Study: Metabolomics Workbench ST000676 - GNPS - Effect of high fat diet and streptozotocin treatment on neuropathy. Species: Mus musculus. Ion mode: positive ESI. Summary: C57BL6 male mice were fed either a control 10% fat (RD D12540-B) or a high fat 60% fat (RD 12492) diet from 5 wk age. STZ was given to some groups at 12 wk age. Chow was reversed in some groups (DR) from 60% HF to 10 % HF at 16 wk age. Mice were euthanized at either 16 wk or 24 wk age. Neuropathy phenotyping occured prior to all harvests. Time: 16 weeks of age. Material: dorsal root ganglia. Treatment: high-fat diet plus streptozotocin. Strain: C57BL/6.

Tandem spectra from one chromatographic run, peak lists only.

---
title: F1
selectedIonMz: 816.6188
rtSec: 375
productMz: [184.0735,631.5505,758.5685,816.6185]
relInt: [117,73,1000,287]

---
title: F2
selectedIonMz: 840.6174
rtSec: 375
productMz: [184.0736,655.5634,699.5338,782.5684]
relInt: [93,109,1000,925]

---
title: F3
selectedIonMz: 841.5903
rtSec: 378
productMz: [656.5671,699.5322,700.5371,783.5714]
relInt: [278,78,1000,139]

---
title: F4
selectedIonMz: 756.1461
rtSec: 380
productMz: [184.0709,576.5619,581.5598,738.6502]
relInt: [1000,132,88,199]

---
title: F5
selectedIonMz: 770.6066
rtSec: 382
productMz: [579.5329,580.5366,581.5397,753.5485]
relInt: [156,212,1000,117]

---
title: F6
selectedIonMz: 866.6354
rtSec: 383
productMz: [184.0725,681.5807,808.5831]
relInt: [90,329,1000]

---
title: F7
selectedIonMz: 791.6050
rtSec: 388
productMz: [605.5497,606.5520,650.5198]
relInt: [158,1000,47]

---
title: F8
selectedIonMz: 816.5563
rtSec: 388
productMz: [184.0728,631.5653,675.5334,758.5655,816.5606]
relInt: [36,412,879,95,1000]

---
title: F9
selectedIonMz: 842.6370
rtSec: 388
productMz: [184.0730,657.5699,784.5834,842.6301]
relInt: [117,90,1000,245]

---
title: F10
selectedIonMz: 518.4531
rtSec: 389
productMz: [282.3061,282.3198,310.3449,352.3610,381.2899,381.3066,500.4442,518.4581]
relInt: [38,73,272,70,80,44,729,1000]

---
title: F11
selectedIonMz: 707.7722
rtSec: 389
productMz: [184.0742,340.3937,707.7798]
relInt: [199,1000,171]

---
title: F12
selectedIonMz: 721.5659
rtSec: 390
productMz: [184.0719,185.0760,186.0790,285.2415,286.2435,313.2713,314.2762,340.3743,340.3906,354.3660,368.4198,523.4631,524.4760,542.4785,542.5125,606.5308,606.5572,721.5649]
relInt: [137,38,21,48,45,53,61,8,23,8,14,38,143,33,13,15,26,1000]

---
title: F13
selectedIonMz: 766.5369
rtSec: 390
productMz: [184.0730,339.2896,625.5173,766.5436]
relInt: [72,103,1000,709]

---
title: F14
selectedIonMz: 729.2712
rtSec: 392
productMz: [184.0685,264.2670,266.2785,267.2814,284.2848,548.5323,549.5351,566.5322,566.5463,567.5429]
relInt: [372,308,387,310,320,1000,429,113,339,791]

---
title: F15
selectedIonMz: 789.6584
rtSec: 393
productMz: [184.0725,603.5339,604.5349,605.5475,731.6019]
relInt: [204,84,888,185,1000]

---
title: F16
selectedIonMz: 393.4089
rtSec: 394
productMz: [57.0753,71.0864,81.0710,85.1004,95.0844,109.1038,114.1396,149.0231,150.0258,151.0297,169.0414,280.1597,281.1608,375.3959,376.2467,376.2654,393.4064]
relInt: [12,26,27,7,20,14,10,160,175,89,30,35,26,63,20,15,1000]

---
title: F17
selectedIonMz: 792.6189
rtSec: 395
productMz: [184.0736,605.5476,606.5499,607.5556,651.5341,734.5680]
relInt: [233,57,69,349,334,1000]

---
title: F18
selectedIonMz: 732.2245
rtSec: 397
productMz: [184.0728,185.0757,591.5258]
relInt: [1000,75,56]

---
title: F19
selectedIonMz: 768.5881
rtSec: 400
productMz: [184.0732,579.5374,627.5345,760.5845,768.5792]
relInt: [140,23,576,40,1000]

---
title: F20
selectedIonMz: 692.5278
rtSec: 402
productMz: [551.5014,577.5161]
relInt: [1000,135]

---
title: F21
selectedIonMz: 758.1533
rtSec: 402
productMz: [184.0726,185.0759,755.6099]
relInt: [1000,65,69]

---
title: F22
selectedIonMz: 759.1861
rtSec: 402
productMz: [184.0720,185.0783,734.5608,735.5740,757.5382,757.5785]
relInt: [1000,94,66,50,66,42]

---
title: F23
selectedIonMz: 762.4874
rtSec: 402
productMz: [124.9999,184.0725,185.0753,186.0771,760.1540]
relInt: [60,1000,514,270,111]

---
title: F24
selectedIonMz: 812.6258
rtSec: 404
productMz: [184.0729,185.0762,186.0787,264.2680,265.2721,614.6178,627.5321,630.6183,631.6202,632.6226,650.6375,794.6763]
relInt: [939,244,81,115,99,73,521,48,91,306,49,1000]

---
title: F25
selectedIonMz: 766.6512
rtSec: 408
productMz: [184.0729,264.2643,339.2840,577.5181,581.5292,586.5641,604.5854,604.6171,625.5151,749.6213,766.6455]
relInt: [63,113,38,29,50,30,32,29,617,30,1000]

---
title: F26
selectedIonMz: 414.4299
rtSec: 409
productMz: [85.0654,310.3491,312.3649,328.3580,366.4128,396.4170,414.4283]
relInt: [23,189,212,243,36,377,1000]

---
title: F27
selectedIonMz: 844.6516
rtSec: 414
productMz: [184.0730,659.5961,703.5658,786.6010]
relInt: [118,232,158,1000]

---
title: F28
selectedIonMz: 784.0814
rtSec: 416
productMz: [184.0729,600.5236,601.5385,642.5387,724.4957,724.5553,725.5073,765.6275]
relInt: [1000,141,40,63,155,89,200,160]

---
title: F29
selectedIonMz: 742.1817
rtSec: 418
productMz: [184.0685,339.2889,341.3003,537.5020,537.5412,562.5521,573.5118,601.4966,601.5250,627.5325,627.5482,683.4891,683.5260,724.5826,724.6100,725.5032,725.5203]
relInt: [61,124,310,156,156,53,54,220,1000,577,505,869,539,60,181,181,121]

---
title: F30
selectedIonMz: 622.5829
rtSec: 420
productMz: [59.0632,262.2543,276.2718,327.0862,334.1980,399.2884,527.2012,564.5647,586.5687,587.4763,604.5480,604.5693,604.6124,605.4943,605.5127,605.5595,605.5898,622.5891]
relInt: [123,13,7,8,36,13,15,54,21,11,11,61,81,5,25,43,16,1000]

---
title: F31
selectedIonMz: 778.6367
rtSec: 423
productMz: [184.0737,387.2874,389.2974,391.3176,637.5538,720.5864]
relInt: [222,52,43,49,224,1000]

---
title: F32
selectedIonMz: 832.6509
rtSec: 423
productMz: [184.0729,649.5027,773.5047,774.5995]
relInt: [114,41,42,1000]

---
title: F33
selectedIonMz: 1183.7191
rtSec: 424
productMz: [289.1504,713.4006,746.6069,831.5272,937.0944,937.6106,1050.6786,1087.6599,1087.6903,1087.9910,1120.6879,1121.0225,1124.2457,1139.6959,1173.7620,1178.0332,1178.3784,1183.7119]
relInt: [84,84,73,52,48,99,42,66,49,74,394,216,47,85,122,106,71,1000]

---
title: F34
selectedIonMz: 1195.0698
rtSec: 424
productMz: [289.1519,1050.6844,1087.6713,1114.6727,1120.3578,1120.6918,1121.0344,1124.2471,1139.7200,1173.7651,1178.3679,1183.7135,1184.0551,1184.1077,1189.3760,1189.4047,1189.7181,1189.7528]
relInt: [109,61,99,61,80,335,178,59,107,231,87,1000,913,76,63,78,78,59]

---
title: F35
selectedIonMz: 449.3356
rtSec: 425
productMz: [59.0632,97.1011,449.3408]
relInt: [724,49,1000]

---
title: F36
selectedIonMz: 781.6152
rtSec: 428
productMz: [390.3108,391.2841,391.3065,392.3054,598.5529,722.5396,781.6138]
relInt: [11,10,10,12,122,245,1000]

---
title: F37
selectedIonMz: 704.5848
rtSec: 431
productMz: [313.2704,314.2760,339.2903,340.2921,341.2952,364.2642,365.2635,366.2657,563.5384]
relInt: [54,66,117,193,134,54,88,50,1000]

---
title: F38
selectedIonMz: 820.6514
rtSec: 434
productMz: [184.0723,679.5622,762.5994]
relInt: [134,76,1000]

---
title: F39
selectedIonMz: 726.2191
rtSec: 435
productMz: [337.2760,339.2900,388.2481,388.2652,390.2745,583.5442,585.4978,585.5257,708.5387]
relInt: [260,1000,249,60,240,110,73,208,363]

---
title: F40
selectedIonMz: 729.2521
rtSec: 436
productMz: [292.2990,339.2887,340.2924,390.2761,391.2796,462.2957,463.2983,587.5383,588.5415,711.5493]
relInt: [41,1000,829,585,484,76,79,104,554,76]

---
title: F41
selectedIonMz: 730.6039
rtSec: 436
productMz: [339.2889,340.2927,341.2952,390.2761,391.2795,392.2827,463.2996,464.3032,587.5395,588.5378,589.5488,712.5518]
relInt: [643,1000,594,347,547,352,69,67,59,113,993,82]

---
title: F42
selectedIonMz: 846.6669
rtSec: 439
productMz: [184.0728,788.6132,846.6619]
relInt: [106,1000,272]

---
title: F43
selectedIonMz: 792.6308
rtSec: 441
productMz: [184.0727,185.0764,186.0763,187.0784,594.5786,595.5845,605.5496,606.5607,607.5557,612.5955,613.5934,651.5349,734.5725,775.6497,792.6292]
relInt: [92,29,31,9,13,66,11,9,69,27,153,67,22,169,1000]

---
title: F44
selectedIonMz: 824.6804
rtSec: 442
productMz: [264.2679,614.5854,626.5853,644.5958,662.6061,806.6494]
relInt: [100,45,333,371,41,1000]

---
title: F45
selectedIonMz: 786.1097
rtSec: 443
productMz: [184.0724,264.2694,396.4553,588.5728,606.5867,767.6461,768.6330]
relInt: [1000,49,48,88,121,72,312]

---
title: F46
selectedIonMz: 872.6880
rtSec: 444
productMz: [687.6266,814.6304]
relInt: [1000,275]

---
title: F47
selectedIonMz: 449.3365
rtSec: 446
productMz: [59.0628,396.4694,419.3116,449.3375]
relInt: [427,22,78,1000]

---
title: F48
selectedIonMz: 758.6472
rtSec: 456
productMz: [184.0724,284.2963,578.5826,596.5949,758.6411]
relInt: [101,47,571,1000,745]

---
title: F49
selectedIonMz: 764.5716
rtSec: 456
productMz: [102.1289,495.2633,551.3274,607.3897,663.4518,764.5690]
relInt: [260,68,101,176,595,1000]

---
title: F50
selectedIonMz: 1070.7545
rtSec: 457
productMz: [408.4562,607.3878,663.4495,680.4733,1070.7610]
relInt: [85,96,1000,226,137]

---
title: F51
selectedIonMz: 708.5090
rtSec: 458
productMz: [495.2642,551.3275,567.5642,607.3889,663.4487,708.5060]
relInt: [125,169,32,237,533,1000]

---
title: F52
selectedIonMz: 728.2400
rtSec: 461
productMz: [265.2602,337.2705,339.2905,390.2757,462.3015,587.5135,587.5444,687.4369]
relInt: [54,49,1000,550,139,68,378,43]

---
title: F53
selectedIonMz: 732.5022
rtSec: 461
productMz: [308.3026,339.2899,340.2935,341.2962,392.2918,393.2961,394.2986,463.3017,464.3046,589.5549,590.5580,591.5628,714.5686]
relInt: [57,660,1000,614,347,553,328,77,58,52,91,618,89]

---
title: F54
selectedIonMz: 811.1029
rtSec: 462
productMz: [184.0732,264.2690,265.2718,266.2762,284.2979,602.5947,618.6184,620.5992,627.5941,628.5828,629.5986,630.6179,632.6252,647.6208,648.6251,649.6351,751.5770,782.6492]
relInt: [98,174,192,86,60,127,104,72,365,61,129,974,95,67,1000,121,340,101]

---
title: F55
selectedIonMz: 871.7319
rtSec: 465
productMz: [184.0727,813.6823,871.7304]
relInt: [149,1000,208]

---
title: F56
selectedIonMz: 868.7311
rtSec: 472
productMz: [59.0634,264.2687,612.6038,630.6165,648.6265,792.6697,810.6793,868.7321]
relInt: [30,36,37,140,21,316,97,1000]

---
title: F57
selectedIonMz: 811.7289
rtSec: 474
productMz: [264.2675,265.2711,613.6086,630.6152,631.6187,649.6295,793.6697]
relInt: [150,104,162,91,480,71,1000]

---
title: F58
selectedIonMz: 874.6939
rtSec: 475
productMz: [689.6415,816.6492]
relInt: [1000,299]

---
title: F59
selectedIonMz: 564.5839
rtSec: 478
productMz: [57.0797,59.0617,59.0755,285.1625,289.1803,298.3114,506.5257,506.5453,536.5955,547.3260,564.5756]
relInt: [8,46,12,25,13,35,183,94,17,88,1000]

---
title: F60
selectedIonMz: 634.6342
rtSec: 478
productMz: [252.2681,264.2681,282.2784,370.3659,604.6000,616.5990]
relInt: [183,902,123,62,259,1000]
